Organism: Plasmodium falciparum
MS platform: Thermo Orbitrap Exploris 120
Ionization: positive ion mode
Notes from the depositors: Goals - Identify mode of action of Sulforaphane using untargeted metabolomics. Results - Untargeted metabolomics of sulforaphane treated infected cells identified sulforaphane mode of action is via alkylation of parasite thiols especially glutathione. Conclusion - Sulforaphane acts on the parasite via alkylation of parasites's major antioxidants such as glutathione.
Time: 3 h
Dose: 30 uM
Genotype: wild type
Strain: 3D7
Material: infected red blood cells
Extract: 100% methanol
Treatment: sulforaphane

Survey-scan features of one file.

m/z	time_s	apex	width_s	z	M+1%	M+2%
144.982	9	2.4e6	4	-	-	-
75.502	12	2.7e6	6	-	-	-
75.502	34	2.6e6	19	-	-	-
75.502	45	2.7e6	15	-	-	-
75.502	54	2.7e6	24	-	-	-
212.095	96	1.2e7	94	-	-	-
228.179	109	5.3e6	59	-	-	-
212.095	133	1.3e7	38	-	-	-
815.563	138	6.0e6	10	-	-	-
599.504	139	3.1e6	10	1	41	-
792.575	140	3.8e7	9	1	46	19
766.559	140	3.7e7	9	1	47	10
790.559	140	3.1e7	10	1	45	-
788.544	140	2.2e7	11	1	49	-
764.544	140	1.8e7	10	1	45	-
577.519	140	1.3e7	10	1	40	9
814.560	140	1.3e7	11	-	-	-
603.535	140	1.0e7	10	1	44	-
786.528	140	8.3e6	12	1	45	-
762.529	140	7.9e6	11	1	47	-
601.520	140	6.5e6	9	1	37	-
575.504	140	5.2e6	9	1	41	-
816.575	140	5.2e6	9	1	50	19
810.528	140	4.7e6	12	1	46	-
749.533	140	4.6e6	10	1	48	-
840.576	140	4.0e6	11	1	52	-
775.549	140	3.6e6	9	1	54	23
778.560	140	2.4e6	9	-	-	-
838.560	141	4.7e6	13	1	50	-
812.544	142	1.4e7	13	1	45	-
836.544	142	4.9e6	13	1	62	-
880.591	142	3.4e6	12	1	52	-
605.552	142	2.9e6	13	1	41	10
854.575	142	2.6e6	12	1	50	-
84.510	143	5.0e6	4	-	-	-
634.541	144	4.1e6	17	1	55	-
658.541	144	3.4e6	10	1	44	-
882.607	144	3.3e6	16	1	53	-
660.557	145	3.7e6	18	1	47	-
632.525	145	2.8e6	11	1	42	-
